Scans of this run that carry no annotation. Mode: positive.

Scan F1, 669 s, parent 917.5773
| m/z | rel. int. |
|---|---|
| 503.239 | 21 |
| 521.252 | 21 |
| 547.230 | 11 |
| 552.272 | 24 |
| 565.242 | 38 |
| 566.248 | 21 |
| 579.257 | 74 |
| 580.266 | 45 |
| 581.270 | 14 |
| 591.260 | 12 |
| 606.246 | 25 |
| 607.252 | 57 |
| 608.257 | 22 |
| 639.280 | 58 |
| 640.280 | 15 |
| 799.547 | 11 |
| 885.553 | 17 |
| 917.574 | 100 |

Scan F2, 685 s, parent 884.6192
| m/z | rel. int. |
|---|---|
| 503.245 | 6 |
| 515.243 | 5 |
| 521.252 | 4 |
| 531.239 | 23 |
| 532.241 | 9 |
| 548.239 | 10 |
| 549.248 | 22 |
| 550.251 | 10 |
| 559.233 | 21 |
| 560.237 | 7 |
| 590.253 | 4 |
| 591.258 | 100 |
| 592.261 | 23 |
| 593.266 | 4 |
| 608.260 | 20 |
| 609.268 | 47 |
| 610.269 | 11 |
| 869.557 | 6 |

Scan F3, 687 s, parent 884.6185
| m/z | rel. int. |
|---|---|
| 374.152 | 6 |
| 392.164 | 5 |
| 475.218 | 5 |
| 484.222 | 5 |
| 515.247 | 10 |
| 531.197 | 5 |
| 531.238 | 25 |
| 532.241 | 5 |
| 548.238 | 6 |
| 549.246 | 17 |
| 559.233 | 18 |
| 560.235 | 16 |
| 591.259 | 100 |
| 592.261 | 15 |
| 608.262 | 14 |
| 609.269 | 58 |
| 610.275 | 17 |
| 884.624 | 10 |

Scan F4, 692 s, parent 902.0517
| m/z | rel. int. |
|---|---|
| 503.503 | 6 |
| 515.514 | 9 |
| 531.513 | 35 |
| 532.521 | 11 |
| 559.523 | 33 |
| 560.527 | 11 |
| 563.558 | 43 |
| 564.561 | 13 |
| 590.558 | 10 |
| 591.501 | 6 |
| 591.567 | 100 |
| 592.572 | 40 |
| 593.574 | 11 |
| 622.598 | 9 |
| 623.608 | 36 |
| 624.613 | 11 |
| 870.016 | 11 |
| 902.052 | 63 |

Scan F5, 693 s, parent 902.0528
| m/z | rel. int. |
|---|---|
| 485.479 | 6 |
| 515.513 | 8 |
| 531.514 | 34 |
| 532.516 | 14 |
| 559.523 | 26 |
| 560.530 | 10 |
| 563.557 | 48 |
| 564.562 | 11 |
| 565.558 | 5 |
| 590.560 | 8 |
| 591.567 | 100 |
| 592.570 | 37 |
| 593.575 | 11 |
| 622.603 | 8 |
| 623.607 | 42 |
| 624.613 | 13 |
| 870.011 | 6 |
| 902.052 | 47 |

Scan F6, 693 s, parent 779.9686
| m/z | rel. int. |
|---|---|
| 109.084 | 2 |
| 127.106 | 3 |
| 233.296 | 2 |
| 243.208 | 3 |
| 262.314 | 3 |
| 375.415 | 2 |
| 497.566 | 24 |
| 498.570 | 14 |
| 499.569 | 4 |
| 501.604 | 2 |
| 523.538 | 2 |
| 523.591 | 16 |
| 524.594 | 7 |
| 555.621 | 2 |
| 777.933 | 2 |
| 777.986 | 3 |
| 779.968 | 100 |

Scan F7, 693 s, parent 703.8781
| m/z | rel. int. |
|---|---|
| 121.160 | 8 |
| 329.326 | 14 |
| 462.489 | 7 |
| 479.507 | 6 |
| 480.511 | 5 |
| 535.579 | 9 |
| 591.588 | 6 |
| 591.696 | 20 |
| 592.701 | 17 |
| 703.876 | 100 |

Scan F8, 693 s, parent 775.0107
| m/z | rel. int. |
|---|---|
| 117.114 | 17 |
| 175.222 | 15 |
| 233.295 | 11 |
| 339.413 | 17 |
| 376.978 | 16 |
| 475.572 | 11 |
| 497.568 | 62 |
| 523.595 | 41 |
| 577.821 | 100 |
| 578.818 | 52 |
| 580.822 | 15 |
| 595.840 | 23 |
| 639.841 | 17 |
| 679.331 | 16 |

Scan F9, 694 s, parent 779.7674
| m/z | rel. int. |
|---|---|
| 101.095 | 1 |
| 185.092 | 3 |
| 203.105 | 2 |
| 239.298 | 1 |
| 240.303 | 2 |
| 313.354 | 6 |
| 314.356 | 4 |
| 339.377 | 4 |
| 340.380 | 3 |
| 475.448 | 2 |
| 497.436 | 34 |
| 498.444 | 7 |
| 523.460 | 12 |
| 524.463 | 9 |
| 525.465 | 3 |
| 578.678 | 3 |
| 579.679 | 1 |
| 779.767 | 100 |

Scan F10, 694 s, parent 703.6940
| m/z | rel. int. |
|---|---|
| 161.095 | 6 |
| 208.121 | 4 |
| 236.211 | 6 |
| 253.137 | 8 |
| 310.223 | 7 |
| 423.341 | 6 |
| 463.370 | 5 |
| 479.385 | 10 |
| 480.376 | 6 |
| 481.390 | 5 |
| 591.542 | 34 |
| 592.544 | 14 |
| 703.695 | 100 |

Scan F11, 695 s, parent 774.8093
| m/z | rel. int. |
|---|---|
| 109.129 | 6 |
| 110.135 | 3 |
| 257.317 | 4 |
| 265.318 | 4 |
| 312.298 | 3 |
| 313.354 | 100 |
| 314.356 | 24 |
| 339.377 | 61 |
| 340.382 | 20 |
| 497.437 | 15 |
| 506.453 | 3 |
| 523.460 | 9 |
| 577.667 | 44 |
| 578.675 | 11 |
| 579.677 | 6 |
| 580.673 | 4 |
| 595.685 | 10 |
| 771.877 | 5 |

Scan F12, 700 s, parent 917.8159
| m/z | rel. int. |
|---|---|
| 503.372 | 16 |
| 551.407 | 23 |
| 552.415 | 32 |
| 565.393 | 49 |
| 566.392 | 29 |
| 579.412 | 63 |
| 580.416 | 31 |
| 581.407 | 19 |
| 607.413 | 52 |
| 625.386 | 53 |
| 626.394 | 22 |
| 639.444 | 48 |
| 640.449 | 32 |
| 641.430 | 35 |
| 779.767 | 20 |
| 799.757 | 16 |
| 885.785 | 21 |
| 917.817 | 100 |

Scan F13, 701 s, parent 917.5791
| m/z | rel. int. |
|---|---|
| 503.244 | 15 |
| 521.252 | 14 |
| 547.233 | 6 |
| 552.272 | 20 |
| 553.275 | 12 |
| 565.244 | 30 |
| 566.246 | 11 |
| 579.260 | 58 |
| 580.264 | 30 |
| 581.268 | 9 |
| 606.245 | 18 |
| 607.254 | 37 |
| 608.258 | 19 |
| 639.281 | 39 |
| 640.284 | 21 |
| 885.552 | 13 |
| 886.558 | 8 |
| 917.578 | 100 |

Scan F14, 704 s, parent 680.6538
| m/z | rel. int. |
|---|---|
| 233.235 | 4 |
| 307.185 | 4 |
| 363.256 | 4 |
| 383.237 | 12 |
| 384.240 | 4 |
| 439.314 | 36 |
| 440.317 | 16 |
| 495.394 | 100 |
| 496.397 | 33 |
| 497.398 | 6 |
| 551.468 | 33 |
| 552.473 | 11 |
| 607.544 | 22 |
| 608.554 | 11 |
| 663.624 | 86 |
| 664.567 | 4 |
| 664.628 | 32 |
| 665.631 | 12 |

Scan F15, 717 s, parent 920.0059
| m/z | rel. int. |
|---|---|
| 476.482 | 19 |
| 477.500 | 21 |
| 478.502 | 22 |
| 491.477 | 19 |
| 503.484 | 19 |
| 506.513 | 28 |
| 518.479 | 21 |
| 519.522 | 20 |
| 520.495 | 22 |
| 563.533 | 27 |
| 564.543 | 19 |
| 565.516 | 21 |
| 578.569 | 29 |
| 604.562 | 18 |
| 639.588 | 40 |
| 651.599 | 19 |
| 918.023 | 28 |
| 920.005 | 100 |

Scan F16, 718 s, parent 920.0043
| m/z | rel. int. |
|---|---|
| 477.493 | 17 |
| 491.480 | 20 |
| 492.485 | 14 |
| 505.500 | 14 |
| 506.512 | 24 |
| 507.517 | 17 |
| 518.481 | 24 |
| 535.495 | 21 |
| 536.503 | 16 |
| 563.537 | 33 |
| 564.542 | 14 |
| 578.569 | 44 |
| 579.563 | 20 |
| 604.560 | 24 |
| 622.578 | 17 |
| 651.599 | 14 |
| 918.028 | 15 |
| 920.005 | 100 |

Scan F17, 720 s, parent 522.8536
| m/z | rel. int. |
|---|---|
| 270.447 | 11 |
| 522.853 | 100 |

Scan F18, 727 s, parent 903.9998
| m/z | rel. int. |
|---|---|
| 459.442 | 8 |
| 473.458 | 10 |
| 477.488 | 7 |
| 503.488 | 7 |
| 520.499 | 8 |
| 531.499 | 10 |
| 532.493 | 10 |
| 591.544 | 10 |
| 825.927 | 42 |
| 826.923 | 23 |
| 827.934 | 13 |
| 853.938 | 13 |
| 854.937 | 8 |
| 885.982 | 43 |
| 886.986 | 25 |
| 887.992 | 23 |
| 901.980 | 7 |
| 903.996 | 100 |

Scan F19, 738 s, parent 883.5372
| m/z | rel. int. |
|---|---|
| 115.077 | 16 |
| 175.134 | 15 |
| 485.229 | 14 |
| 515.242 | 24 |
| 531.242 | 38 |
| 532.239 | 14 |
| 533.252 | 16 |
| 549.248 | 21 |
| 550.248 | 18 |
| 559.233 | 54 |
| 591.259 | 100 |
| 592.262 | 39 |
| 593.270 | 18 |
| 607.399 | 14 |
| 608.261 | 20 |
| 609.270 | 27 |
| 621.421 | 15 |
| 881.641 | 14 |

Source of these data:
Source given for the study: Alcyonacea
MS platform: maXis 4G
Study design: Extracts of coral samples and some cyanobacterial collections were profiled by LC-MS/MS for a GNPS molecular networking survey.
Preparation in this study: Extracts analysed on a maXis 4G Q-TOF mass spectrometer.
Sample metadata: method: maXis 4G, LC-MS/MS
Project: SIO coral
